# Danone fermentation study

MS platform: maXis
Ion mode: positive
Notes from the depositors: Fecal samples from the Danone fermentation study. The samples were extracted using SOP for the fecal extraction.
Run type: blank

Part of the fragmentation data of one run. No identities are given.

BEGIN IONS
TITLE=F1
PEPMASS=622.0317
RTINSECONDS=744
622.028 100
591.129 17
571.735 7
558.009 8
555.123 7
552.962 9
549.285 8
544.695 7
540.011 8
533.860 9
530.958 8
516.721 9
477.958 9
430.781 9
422.827 7
417.082 10
414.964 7
383.798 8
374.855 8
368.799 8
349.965 7
341.784 11
339.102 7
337.102 25
292.980 8
292.920 10
290.910 7
289.949 8
278.852 9
247.935 14
243.949 7
225.903 7
200.990 11
164.955 7
149.062 7
117.098 9
END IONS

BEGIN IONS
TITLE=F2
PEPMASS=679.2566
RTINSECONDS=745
648.015 7
639.993 7
567.513 5
566.675 5
566.004 6
553.854 9
514.016 6
507.684 5
502.098 8
410.801 5
388.834 5
383.964 5
367.137 5
366.145 39
365.177 5
365.134 100
365.043 5
357.290 7
356.962 6
354.947 6
347.278 7
338.105 15
337.203 8
337.106 80
336.087 5
329.177 5
308.875 5
297.936 5
284.866 5
263.092 5
252.870 5
243.949 5
236.031 5
222.026 5
165.027 5
99.054 5
END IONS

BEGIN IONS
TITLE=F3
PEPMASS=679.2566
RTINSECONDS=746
656.682 4
640.002 4
637.550 11
634.797 5
621.885 5
619.318 5
613.442 4
598.753 4
592.484 4
585.853 5
567.043 4
507.838 6
479.080 4
464.845 4
457.226 8
440.709 4
431.347 6
367.131 4
366.137 23
365.135 100
360.379 6
353.184 4
339.108 4
338.114 6
337.106 75
333.702 6
197.139 7
160.989 6
END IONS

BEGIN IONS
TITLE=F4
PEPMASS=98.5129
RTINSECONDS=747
96.010 100
87.005 45
86.009 26
END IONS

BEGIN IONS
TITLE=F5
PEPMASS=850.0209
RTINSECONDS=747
809.991 4
809.002 22
808.001 100
675.972 9
563.969 12
543.952 7
451.951 4
431.940 7
319.935 9
END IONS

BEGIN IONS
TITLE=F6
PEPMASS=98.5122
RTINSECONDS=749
97.011 16
96.010 100
90.947 10
88.031 15
87.003 50
80.973 13
END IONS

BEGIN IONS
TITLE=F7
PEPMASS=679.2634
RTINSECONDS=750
597.945 5
573.712 8
563.943 4
546.230 5
445.384 5
367.156 6
366.135 35
365.136 100
338.108 18
337.106 70
241.898 4
167.068 5
END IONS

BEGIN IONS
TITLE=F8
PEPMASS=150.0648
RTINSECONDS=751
150.063 100
145.005 6
132.003 8
128.016 8
106.035 22
105.033 85
103.954 6
95.048 9
END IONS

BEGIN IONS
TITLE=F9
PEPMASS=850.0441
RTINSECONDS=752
850.046 33
809.011 14
807.999 100
675.981 7
543.968 7
END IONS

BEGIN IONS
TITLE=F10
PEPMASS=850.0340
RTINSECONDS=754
808.992 11
808.002 100
693.996 5
675.985 13
655.976 5
563.970 5
543.976 4
END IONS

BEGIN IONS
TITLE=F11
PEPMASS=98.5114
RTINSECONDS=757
96.044 19
96.011 46
95.895 43
87.000 100
END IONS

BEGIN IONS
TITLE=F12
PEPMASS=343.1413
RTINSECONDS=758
341.268 6
164.079 13
163.076 100
106.035 4
105.033 35
91.059 6
END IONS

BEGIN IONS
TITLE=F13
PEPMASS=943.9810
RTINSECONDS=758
943.990 100
887.420 5
851.603 7
820.301 8
812.542 7
789.981 6
780.847 7
774.939 5
734.101 7
730.648 7
680.608 7
601.262 8
591.153 8
549.701 7
538.729 7
522.715 8
472.781 6
460.752 6
418.002 10
371.022 6
360.913 10
337.108 6
251.162 6
181.084 6
END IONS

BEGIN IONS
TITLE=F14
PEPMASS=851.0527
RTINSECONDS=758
851.056 5
809.007 22
808.001 100
675.983 14
583.967 5
451.947 6
431.953 5
319.933 9
245.933 5
227.929 7
END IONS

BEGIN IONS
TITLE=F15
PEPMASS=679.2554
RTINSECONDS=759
597.916 11
596.994 4
595.551 5
586.758 6
560.547 7
531.434 5
526.510 5
483.757 6
467.939 4
426.739 7
367.088 7
366.135 15
366.078 5
365.138 100
365.089 10
338.106 10
337.104 82
284.865 6
262.885 6
247.928 5
245.937 5
243.900 5
185.196 5
END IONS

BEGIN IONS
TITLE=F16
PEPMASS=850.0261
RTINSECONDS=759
810.006 5
809.001 16
808.000 100
675.983 11
563.972 6
543.960 4
175.991 4
END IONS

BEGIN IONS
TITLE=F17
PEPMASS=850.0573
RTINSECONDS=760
809.006 15
807.998 100
675.966 6
563.963 8
543.967 4
212.916 4
END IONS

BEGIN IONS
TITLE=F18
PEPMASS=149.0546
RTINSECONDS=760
121.994 7
121.040 5
120.084 6
107.079 4
106.039 9
105.033 100
96.968 6
END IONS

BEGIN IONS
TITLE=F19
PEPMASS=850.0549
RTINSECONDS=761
850.055 22
810.008 5
809.000 13
807.999 100
675.979 16
320.919 5
END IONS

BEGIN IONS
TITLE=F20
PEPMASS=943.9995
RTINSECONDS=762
943.988 100
941.970 7
941.057 12
908.536 7
886.795 6
877.443 5
864.587 7
838.366 5
834.555 6
801.697 10
789.999 7
771.786 7
734.755 5
722.732 5
714.716 6
704.806 9
702.458 6
700.655 6
676.229 6
606.729 9
586.661 6
565.980 8
561.784 6
553.172 6
521.688 7
472.887 7
433.972 12
412.972 8
401.240 8
338.109 13
331.853 6
306.891 8
203.066 7
139.036 7
END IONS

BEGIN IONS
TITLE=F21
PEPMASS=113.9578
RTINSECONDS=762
108.959 7
100.944 20
91.945 9
90.947 100
86.096 6
74.933 9
END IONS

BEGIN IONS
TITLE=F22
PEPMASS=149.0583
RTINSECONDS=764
149.060 100
125.002 1
105.034 17
95.051 2
85.027 1
84.959 2
END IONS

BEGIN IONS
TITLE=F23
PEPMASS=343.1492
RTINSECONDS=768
164.077 14
163.075 100
105.034 24
END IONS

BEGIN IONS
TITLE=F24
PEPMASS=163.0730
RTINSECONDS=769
163.076 100
153.026 5
147.084 12
139.978 5
135.043 14
127.937 10
113.962 8
105.031 28
END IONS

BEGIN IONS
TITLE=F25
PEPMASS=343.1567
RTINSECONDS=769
164.081 17
163.075 100
105.034 19
END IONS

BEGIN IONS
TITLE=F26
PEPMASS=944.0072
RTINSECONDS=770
922.001 41
920.956 35
911.308 25
892.003 36
869.637 39
855.355 28
848.870 26
844.877 32
822.596 28
818.620 46
792.325 29
782.508 26
769.742 28
766.979 29
764.053 30
736.743 28
680.439 29
677.978 33
674.373 43
671.440 26
661.488 30
645.439 29
565.950 33
541.689 23
524.806 48
524.293 41
483.777 38
465.776 32
456.442 38
451.490 100
439.459 33
416.052 26
338.107 30
337.102 70
220.958 32
204.939 26
END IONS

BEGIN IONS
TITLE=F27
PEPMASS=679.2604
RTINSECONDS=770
641.800 5
606.382 5
532.052 4
460.119 5
452.899 6
366.132 10
365.138 100
353.917 5
339.112 5
338.108 10
337.105 27
END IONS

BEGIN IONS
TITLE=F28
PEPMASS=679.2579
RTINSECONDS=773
600.638 4
597.944 9
566.940 5
367.138 4
366.137 19
365.136 100
337.106 57
167.046 4
163.074 4
END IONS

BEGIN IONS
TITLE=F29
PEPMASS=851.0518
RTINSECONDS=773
810.007 4
809.002 16
808.002 100
807.889 5
675.990 7
583.980 5
END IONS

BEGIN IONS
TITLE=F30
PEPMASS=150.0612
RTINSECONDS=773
150.063 46
132.007 5
128.016 8
122.014 7
106.037 5
105.033 100
89.062 6
79.055 8
END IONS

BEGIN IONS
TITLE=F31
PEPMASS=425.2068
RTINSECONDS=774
423.464 46
420.809 54
402.858 86
400.237 59
399.377 92
397.203 57
387.341 68
383.194 54
383.088 43
365.191 70
365.068 70
360.985 49
343.856 59
339.199 97
332.219 46
327.138 43
327.069 51
319.773 51
313.328 68
312.984 73
309.130 49
285.064 65
281.135 46
252.916 54
251.044 78
249.114 73
237.053 89
232.919 49
215.022 70
213.962 73
197.008 46
159.144 100
152.994 68
136.934 62
106.036 78
105.032 43
END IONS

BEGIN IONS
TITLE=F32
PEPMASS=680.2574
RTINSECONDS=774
660.679 4
640.009 4
602.175 4
494.494 4
483.953 6
434.704 4
366.142 23
365.134 100
339.117 5
338.110 13
337.107 54
337.066 6
318.866 6
END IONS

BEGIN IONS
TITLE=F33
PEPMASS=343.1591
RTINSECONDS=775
340.893 4
295.358 4
164.080 16
163.076 100
106.037 6
105.033 31
END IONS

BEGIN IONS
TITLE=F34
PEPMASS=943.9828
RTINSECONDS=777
943.997 100
892.446 7
891.961 5
886.568 6
885.796 5
856.975 8
778.689 12
692.664 7
686.938 6
674.459 11
666.931 7
637.873 7
620.739 11
617.456 10
597.002 5
589.529 7
565.946 6
532.242 7
470.452 7
442.715 6
365.120 5
337.111 10
241.114 9
105.035 8
END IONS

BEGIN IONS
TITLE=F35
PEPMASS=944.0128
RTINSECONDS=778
941.464 100
940.980 83
886.643 33
801.923 38
778.877 44
656.877 31
655.631 38
650.880 33
643.147 37
614.685 31
597.671 44
589.966 67
544.764 38
508.013 52
482.742 75
460.994 40
427.384 54
395.898 38
365.139 37
337.107 37
327.122 44
END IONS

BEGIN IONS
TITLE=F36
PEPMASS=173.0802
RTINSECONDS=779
173.079 100
155.073 10
150.050 9
150.015 31
149.989 6
149.938 10
149.015 6
143.996 7
140.039 8
137.132 7
122.022 8
121.030 7
103.964 14
86.059 7
END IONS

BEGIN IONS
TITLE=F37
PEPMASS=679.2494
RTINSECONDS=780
639.985 4
597.948 6
467.113 7
366.143 21
365.139 100
338.101 20
337.104 61
319.950 6
END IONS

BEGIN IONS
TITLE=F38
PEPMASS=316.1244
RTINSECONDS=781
150.063 12
149.060 100
105.032 12
END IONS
